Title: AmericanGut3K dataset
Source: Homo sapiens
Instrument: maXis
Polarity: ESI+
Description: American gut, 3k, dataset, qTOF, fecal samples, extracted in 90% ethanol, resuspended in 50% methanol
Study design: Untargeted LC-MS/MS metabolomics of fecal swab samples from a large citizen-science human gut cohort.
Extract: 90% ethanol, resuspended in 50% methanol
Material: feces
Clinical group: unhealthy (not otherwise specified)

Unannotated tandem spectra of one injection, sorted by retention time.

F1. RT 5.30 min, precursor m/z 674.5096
LARGE [> 30 %] at m/z 674.5088 / 657.4888 / 357.1541.
MEDIUM [5–30 %] at m/z 597.8786 / 396.7480 / 360.1326 / 341.2527 / 241.1858 / 234.1845 / 213.1297 / 183.1422 / 175.1342 / 146.0916 / 133.0890 / 123.1178 / 117.0895 / 113.0615 / 99.9896.

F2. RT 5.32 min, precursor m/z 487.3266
LARGE [> 30 %] at m/z 487.3254.
MEDIUM [5–30 %] at m/z 444.1544 / 438.4651 / 437.1946 / 426.1360 / 421.1224 / 419.1711 / 414.2526 / 413.2694 / 387.1539 / 385.1194 / 383.1464 / 258.9869 / 215.1498 / 135.1161 / 131.0876 / 117.0909 / 91.0560.

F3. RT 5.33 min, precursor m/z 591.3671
LARGE [> 30 %] at m/z 589.3557 / 585.2736 / 545.3701 / 531.2675.
MEDIUM [5–30 %] at m/z 589.4280 / 533.2721 / 432.1820 / 361.1331 / 358.1442 / 355.1874 / 301.0295 / 269.2122 / 265.1432 / 255.1697 / 235.1697 / 229.1815 / 188.1592 / 118.0852.

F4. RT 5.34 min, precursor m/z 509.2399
LARGE [> 30 %] at m/z 509.2390.
MEDIUM [5–30 %] at m/z 451.2527 / 450.2199 / 449.2149 / 398.6502 / 389.1913 / 385.9390 / 329.1703 / 312.7156 / 238.1353 / 206.0549 / 171.1131 / 159.0751 / 149.1341 / 125.0235 / 111.1169 / 105.0660 / 98.1067.

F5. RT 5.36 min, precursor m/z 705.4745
LARGE [> 30 %] at m/z 357.2774.
MEDIUM [5–30 %] at m/z 703.4199 / 703.3741 / 608.9261 / 569.3528 / 547.2542 / 524.2587 / 387.1474 / 375.2845 / 371.1598 / 358.2821 / 263.2002 / 253.2117 / 247.1675 / 235.1729 / 189.1564 / 121.0991 / 89.0621.

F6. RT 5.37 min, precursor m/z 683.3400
LARGE [> 30 %] at m/z 680.4593 / 679.4573 / 371.1591 / 357.1489.
MEDIUM [5–30 %] at m/z 680.3896 / 679.5011 / 649.4592 / 621.3400 / 580.9528 / 427.0659 / 391.1555 / 358.1512 / 351.2231 / 351.1881 / 318.1975 / 279.1501 / 211.1196 / 177.1115.

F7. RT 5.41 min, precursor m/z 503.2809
LARGE [> 30 %] at m/z 503.2774.
MEDIUM [5–30 %] at m/z 501.3359 / 501.2998 / 501.2164 / 487.2544 / 475.2024 / 466.3032 / 435.1599 / 380.3289 / 367.2131 / 355.0681 / 309.0286 / 307.2637 / 261.1885 / 226.0051 / 203.1846 / 187.1377 / 109.1004.

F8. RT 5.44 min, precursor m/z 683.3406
LARGE [> 30 %] at m/z 371.1617 / 357.1476.
MEDIUM [5–30 %] at m/z 680.4607 / 679.7443 / 678.4272 / 640.1256 / 495.2621 / 398.1772 / 373.1689 / 372.1595 / 360.2530 / 358.1427 / 335.1631 / 265.1669 / 198.9989 / 185.0307 / 115.0742 / 107.0876.

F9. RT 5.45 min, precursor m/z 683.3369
LARGE [> 30 %] at m/z 371.1626 / 357.1452.
MEDIUM [5–30 %] at m/z 683.3416 / 681.3119 / 680.4570 / 563.0332 / 452.1689 / 414.0800 / 358.1523 / 337.1516 / 323.2611 / 317.7071 / 269.2012 / 221.1391 / 210.1233 / 188.8965 / 119.0854 / 80.0575.

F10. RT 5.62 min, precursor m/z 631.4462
LARGE [> 30 %] at m/z 199.1697.
MEDIUM [5–30 %] at m/z 631.4443 / 613.4183 / 200.1718 / 133.0852.
SMALL [≤ 5 %] at m/z 614.4208 / 463.2520 / 177.1132 / 89.0592.

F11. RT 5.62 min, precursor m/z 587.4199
LARGE [> 30 %] at m/z 199.1694.
MEDIUM [5–30 %] at m/z 587.4212 / 569.3903 / 200.1729.
SMALL [≤ 5 %] at m/z 570.3915 / 201.1747 / 133.0858 / 89.0595.

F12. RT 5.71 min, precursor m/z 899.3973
LARGE [> 30 %] at m/z 899.3950 / 897.4014 / 820.5984.
MEDIUM [5–30 %] at m/z 842.4760 / 839.3785 / 822.6384 / 821.5976 / 778.3713 / 659.3056 / 643.4353 / 337.2141 / 209.1256 / 199.1231 / 195.1206 / 171.1129 / 141.0687 / 133.0851 / 89.0567.

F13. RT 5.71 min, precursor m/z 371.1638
LARGE [> 30 %] at m/z 371.1637.
MEDIUM [5–30 %] at m/z 369.3673 / 369.2553 / 369.2117 / 347.2124 / 346.2113 / 328.1758 / 304.1590 / 231.0766 / 203.1274 / 171.1199 / 143.0155 / 133.0884 / 122.1076 / 119.0828 / 101.0726 / 93.0687.

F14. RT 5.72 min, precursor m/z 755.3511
LARGE [> 30 %] at m/z 755.3510 / 753.3677 / 752.3824.
MEDIUM [5–30 %] at m/z 751.3845 / 714.3385 / 695.3264 / 694.3419 / 693.3408 / 673.0868 / 641.3299 / 635.3145 / 576.2747 / 516.2593 / 455.2485 / 453.2561 / 371.1631 / 302.1734 / 185.1110.

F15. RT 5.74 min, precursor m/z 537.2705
LARGE [> 30 %] at m/z 537.2656 / 490.8178 / 490.3097 / 487.8323.
MEDIUM [5–30 %] at m/z 535.3347 / 534.3580 / 528.8607 / 488.3397 / 478.2475 / 477.2426 / 459.2820 / 419.2409 / 358.1921 / 357.2105 / 260.2064 / 155.0971 / 127.0748 / 89.0597.

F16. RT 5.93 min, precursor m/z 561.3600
LARGE [> 30 %] at m/z 561.3646 / 512.3207.
MEDIUM [5–30 %] at m/z 558.3587 / 554.0124 / 520.8646 / 513.3413 / 512.8303 / 510.3542 / 419.2174 / 332.1895 / 272.1769 / 243.1460 / 199.1053 / 195.1278 / 177.1128 / 133.0853 / 124.0857 / 89.0602.

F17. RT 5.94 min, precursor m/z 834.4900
LARGE [> 30 %] at m/z 737.5026.
MEDIUM [5–30 %] at m/z 738.5120.
SMALL [≤ 5 %] at m/z 779.3805 / 759.5566 / 740.5068 / 739.5178 / 734.5569 / 719.4742 / 479.2788 / 439.2284 / 133.0856 / 89.0592.

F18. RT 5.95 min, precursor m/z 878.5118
LARGE [> 30 %] at m/z 782.5328 / 781.5295.
MEDIUM [5–30 %] at m/z 783.5272 / 763.5257.
SMALL [≤ 5 %] at m/z 875.4977 / 875.4470 / 803.5681 / 778.5845 / 777.5908 / 133.0874.

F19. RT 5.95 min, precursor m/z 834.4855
LARGE [> 30 %] at m/z 738.5110 / 737.5035.
MEDIUM [5–30 %] at m/z 739.5040.
SMALL [≤ 5 %] at m/z 832.4891 / 831.5709 / 759.3677 / 758.3905 / 740.5263 / 737.4044 / 734.5513 / 733.5428 / 719.4973 / 439.2242 / 411.2418 / 375.2416 / 233.0678 / 221.1359 / 177.1168.

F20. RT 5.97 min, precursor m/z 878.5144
LARGE [> 30 %] at m/z 782.5334 / 781.5294.
MEDIUM [5–30 %] at m/z 783.5271.
SMALL [≤ 5 %] at m/z 862.5153 / 803.5751 / 784.5231 / 777.5793 / 763.5152 / 173.1329 / 133.0838.

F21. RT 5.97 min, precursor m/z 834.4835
LARGE [> 30 %] at m/z 738.5023 / 737.5037.
MEDIUM [5–30 %] at m/z 739.5081.
SMALL [≤ 5 %] at m/z 831.0046 / 817.4545 / 720.4865 / 719.4848 / 177.1091 / 131.0717.

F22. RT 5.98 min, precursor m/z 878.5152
LARGE [> 30 %] at m/z 782.5306 / 781.5298.
MEDIUM [5–30 %] at m/z 783.5394.
SMALL [≤ 5 %] at m/z 875.5192 / 803.5779 / 781.3938 / 778.5736 / 777.5618 / 133.0857.

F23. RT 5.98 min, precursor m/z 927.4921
LARGE [> 30 %] at m/z 927.4927 / 826.5567.
MEDIUM [5–30 %] at m/z 925.4399 / 867.3922 / 848.6112 / 847.6012 / 828.5555 / 827.5641 / 825.5529 / 808.5413 / 89.0580.
SMALL [≤ 5 %] at m/z 925.5271 / 868.4071 / 865.4172 / 807.5471 / 745.3717 / 625.3420 / 301.2923.

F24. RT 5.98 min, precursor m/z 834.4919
LARGE [> 30 %] at m/z 738.5081 / 737.5021.
MEDIUM [5–30 %] at m/z 739.5009 / 734.5536.
SMALL [≤ 5 %] at m/z 831.0026 / 817.4664 / 779.3808 / 759.5472 / 733.5475 / 720.4825 / 719.5021 / 508.2845 / 337.2557 / 189.1322 / 167.0888 / 133.0859 / 124.0857 / 89.0582.

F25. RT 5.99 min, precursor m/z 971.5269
LARGE [> 30 %] at m/z 971.5204 / 870.5833.
MEDIUM [5–30 %] at m/z 891.6294 / 871.6011 / 869.5894 / 730.3953.
SMALL [≤ 5 %] at m/z 969.4556 / 909.3891 / 892.6180 / 869.5084 / 852.5740 / 851.5920 / 663.2098 / 617.8030 / 443.1777 / 301.2659 / 133.0847 / 89.0579.

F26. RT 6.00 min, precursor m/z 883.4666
LARGE [> 30 %] at m/z 883.4639 / 782.5293.
MEDIUM [5–30 %] at m/z 881.4207 / 804.5771 / 803.5675 / 784.5428 / 783.5393 / 781.5336 / 764.5195 / 763.5140 / 419.2237 / 133.0858.
SMALL [≤ 5 %] at m/z 881.5240 / 879.5355 / 861.7451 / 821.3998 / 538.3209 / 485.2839.

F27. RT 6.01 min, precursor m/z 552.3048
LARGE [> 30 %] at m/z 512.8287 / 512.3266 / 501.3406 / 133.0849 / 89.0600.
MEDIUM [5–30 %] at m/z 550.3204 / 549.2945 / 513.3307 / 511.3580 / 501.8420 / 493.2901 / 490.3182 / 484.2657 / 459.3155 / 417.7360 / 377.2189 / 213.2206 / 124.0818.

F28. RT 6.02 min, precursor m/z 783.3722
LARGE [> 30 %] at m/z 781.3948.
MEDIUM [5–30 %] at m/z 780.5266 / 780.4595 / 780.3789 / 779.4346 / 733.4612 / 732.9600 / 724.3997 / 724.3513 / 723.3679 / 663.3352 / 603.3140 / 421.2684 / 420.3114 / 217.1934 / 198.1324 / 173.1299 / 145.1027.

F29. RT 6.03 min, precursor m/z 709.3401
LARGE [> 30 %] at m/z 709.3453 / 707.4198 / 649.3120.
MEDIUM [5–30 %] at m/z 707.3665 / 705.9514 / 705.4162 / 663.9382 / 651.3217 / 650.3258 / 589.2928 / 529.2712 / 469.2533 / 450.3257 / 291.2309 / 177.1141 / 161.1333 / 145.1000 / 133.0850.

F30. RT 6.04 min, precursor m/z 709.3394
LARGE [> 30 %] at m/z 709.3451 / 649.3209.
MEDIUM [5–30 %] at m/z 707.4143 / 707.3671 / 706.4470 / 705.4241 / 666.9211 / 663.9308 / 632.6840 / 590.3088 / 529.2811 / 470.2661 / 375.2322 / 367.1221 / 298.2385 / 133.0867 / 124.0789 / 105.0708.
